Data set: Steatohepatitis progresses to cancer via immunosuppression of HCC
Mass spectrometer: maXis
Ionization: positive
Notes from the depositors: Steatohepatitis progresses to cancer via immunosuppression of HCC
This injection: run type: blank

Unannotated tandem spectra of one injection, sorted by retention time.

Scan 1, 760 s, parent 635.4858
'145.1270' '4';
'151.9958' '5';
'185.1155' '5';
'425.2923' '27';
'426.2981' '6';
'427.3042' '4';
'632.4724' '4';
'633.4012' '4';
'633.4928' '9';
'635.4882' '100'

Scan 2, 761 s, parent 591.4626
'101.0697' '6';
'310.3145' '16';
'327.3340' '5';
'381.2634' '11';
'382.2707' '7';
'588.4183' '7';
'588.5448' '6';
'589.4343' '8';
'589.5313' '20';
'591.4579' '100'

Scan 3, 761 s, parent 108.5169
'80.9384' '37';
'98.9477' '100'

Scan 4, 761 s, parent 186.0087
'99.9729' '19';
'116.9687' '28';
'117.9776' '42';
'140.9943' '19';
'143.9637' '34';
'145.9505' '23';
'161.9674' '76';
'162.9916' '100';
'163.9654' '44';
'163.9869' '54'

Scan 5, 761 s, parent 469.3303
'201.2041' '6';
'226.9551' '5';
'275.9582' '5';
'283.1700' '5';
'286.1743' '4';
'352.3056' '5';
'353.1669' '5';
'399.2652' '6';
'467.3705' '5';
'469.3321' '100'

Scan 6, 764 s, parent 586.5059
'135.1179' '32';
'153.1272' '13';
'191.1813' '94';
'255.2309' '42';
'361.2973' '39';
'381.2596' '18';
'583.3740' '10';
'583.4555' '100';
'584.4611' '39';
'586.5030' '61'

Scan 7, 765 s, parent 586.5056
'135.1158' '37';
'153.1273' '23';
'191.1802' '51';
'209.1890' '17';
'255.2326' '53';
'381.2635' '39';
'383.2754' '19';
'583.4513' '100';
'584.4614' '59';
'586.5101' '47'

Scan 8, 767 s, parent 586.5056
'135.1150' '35';
'191.1775' '100';
'209.1923' '22';
'255.2339' '69';
'361.2979' '38';
'362.3032' '18';
'381.2610' '41';
'583.4549' '96';
'584.4769' '36';
'586.5095' '60'

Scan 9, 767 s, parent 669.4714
'101.0689' '4';
'133.0290' '3';
'173.1536' '4';
'185.1377' '4';
'231.1946' '3';
'659.4741' '3';
'666.9955' '9';
'667.1862' '3';
'667.4969' '13';
'669.4692' '100'

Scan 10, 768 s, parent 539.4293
'116.0560' '4';
'121.1011' '5';
'282.2850' '4';
'457.3318' '4';
'519.4819' '5';
'536.4652' '9';
'536.5074' '8';
'537.3376' '12';
'537.3885' '4';
'539.4280' '100'

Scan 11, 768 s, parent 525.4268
'101.0743' '5';
'271.1380' '5';
'281.1665' '6';
'471.3413' '7';
'507.4165' '37';
'508.4159' '15';
'509.3992' '12';
'522.5131' '6';
'523.4711' '8';
'525.4258' '100'

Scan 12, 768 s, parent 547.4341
'101.0708' '4';
'102.1267' '5';
'202.9479' '4';
'260.9867' '4';
'338.2469' '4';
'502.9519' '3';
'511.3800' '4';
'545.2669' '5';
'545.4272' '5';
'547.4344' '100'

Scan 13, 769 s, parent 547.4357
'84.0558' '2';
'101.0695' '3';
'338.2410' '2';
'359.3357' '2';
'476.8319' '2';
'527.8448' '2';
'544.4169' '3';
'545.3598' '2';
'545.4152' '4';
'547.4348' '100'

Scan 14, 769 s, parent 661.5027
'111.0682' '2';
'282.2475' '3';
'451.3053' '18';
'452.3091' '8';
'453.3082' '4';
'658.4785' '3';
'658.5230' '3';
'659.4481' '2';
'659.4990' '6';
'661.5029' '100'

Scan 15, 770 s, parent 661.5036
'302.9651' '2';
'437.2691' '2';
'444.4596' '3';
'451.3022' '19';
'452.3090' '4';
'453.3147' '4';
'658.4628' '3';
'658.5208' '3';
'659.4966' '6';
'661.5007' '100'

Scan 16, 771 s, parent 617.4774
'177.1079' '3';
'407.2737' '8';
'573.5174' '3';
'614.2591' '2';
'614.4887' '3';
'614.5362' '3';
'615.4202' '2';
'615.4930' '3';
'615.5759' '9';
'617.4775' '100'

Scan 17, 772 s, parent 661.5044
'89.0651' '2';
'133.0854' '3';
'434.3102' '2';
'451.3046' '16';
'452.3060' '4';
'605.2018' '2';
'658.5449' '5';
'659.4910' '4';
'659.6000' '2';
'661.5022' '100'

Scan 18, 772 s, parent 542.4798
'135.1169' '29';
'153.1188' '13';
'191.1795' '57';
'255.2316' '12';
'318.2761' '11';
'471.3424' '10';
'539.4302' '100';
'540.4338' '80';
'540.5357' '14';
'542.4759' '20'

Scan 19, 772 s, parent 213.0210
'130.0870' '70';
'131.9297' '9';
'142.9966' '11';
'149.9803' '10';
'162.9915' '100';
'163.9999' '14';
'166.9534' '12';
'168.9119' '14';
'198.0912' '14';
'213.0188' '69'

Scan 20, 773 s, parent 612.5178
'135.1184' '70';
'191.1796' '91';
'281.2501' '46';
'387.3156' '33';
'407.2680' '21';
'609.3356' '100';
'609.4737' '20';
'610.3481' '38';
'610.4178' '18';
'612.5189' '88'

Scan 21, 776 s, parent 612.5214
'135.1146' '37';
'153.1280' '79';
'191.1802' '80';
'192.1814' '37';
'281.2503' '50';
'387.3153' '33';
'407.2802' '98';
'609.3398' '70';
'610.3331' '27';
'612.5197' '100'

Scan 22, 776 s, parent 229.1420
'145.9550' '4';
'147.9555' '3';
'157.1231' '8';
'163.9714' '2';
'171.9935' '4';
'181.9703' '6';
'185.1110' '2';
'205.0087' '2';
'209.0199' '3';
'229.1416' '100'

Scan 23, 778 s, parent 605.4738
'395.2797' '7';
'396.2867' '2';
'472.3321' '2';
'602.4095' '2';
'602.4577' '5';
'602.5146' '4';
'603.4313' '16';
'603.5345' '3';
'603.9291' '15';
'605.4747' '100'

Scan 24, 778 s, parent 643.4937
'83.9812' '2';
'191.1836' '5';
'221.0405' '3';
'295.0546' '4';
'433.2935' '16';
'435.3014' '3';
'517.4853' '2';
'640.5581' '4';
'641.4930' '17';
'643.4907' '100'

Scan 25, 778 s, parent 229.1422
'119.0879' '7';
'145.9140' '5';
'148.9779' '11';
'158.9741' '7';
'163.9669' '14';
'164.9936' '5';
'171.9912' '9';
'191.0070' '7';
'204.9662' '7';
'229.1394' '100'

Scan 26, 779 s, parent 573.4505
'324.2842' '1';
'363.2473' '3';
'421.2286' '1';
'424.0771' '1';
'432.1807' '1';
'471.3779' '1';
'528.0294' '1';
'570.4060' '1';
'571.4235' '3';
'573.4496' '100'

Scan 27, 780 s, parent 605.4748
'175.0076' '1';
'395.2795' '11';
'396.2768' '2';
'397.2957' '3';
'602.4470' '2';
'602.5066' '1';
'602.5308' '1';
'603.4266' '8';
'603.9357' '3';
'605.4756' '100'

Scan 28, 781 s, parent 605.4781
'317.2130' '1';
'395.2810' '11';
'396.2833' '4';
'397.2939' '3';
'602.5250' '2';
'602.9276' '1';
'603.4265' '7';
'603.5157' '1';
'603.9337' '4';
'605.4753' '100'

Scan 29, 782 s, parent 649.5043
'176.0740' '4';
'193.1827' '4';
'283.2553' '4';
'286.2138' '5';
'357.2083' '4';
'439.2950' '12';
'646.5669' '5';
'647.4395' '9';
'647.4910' '14';
'649.5046' '100'

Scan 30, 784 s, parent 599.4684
'135.1167' '6';
'191.1800' '15';
'209.1938' '5';
'269.2497' '9';
'311.2916' '4';
'389.2750' '4';
'596.4253' '8';
'596.4913' '4';
'597.4721' '88';
'599.4675' '100'
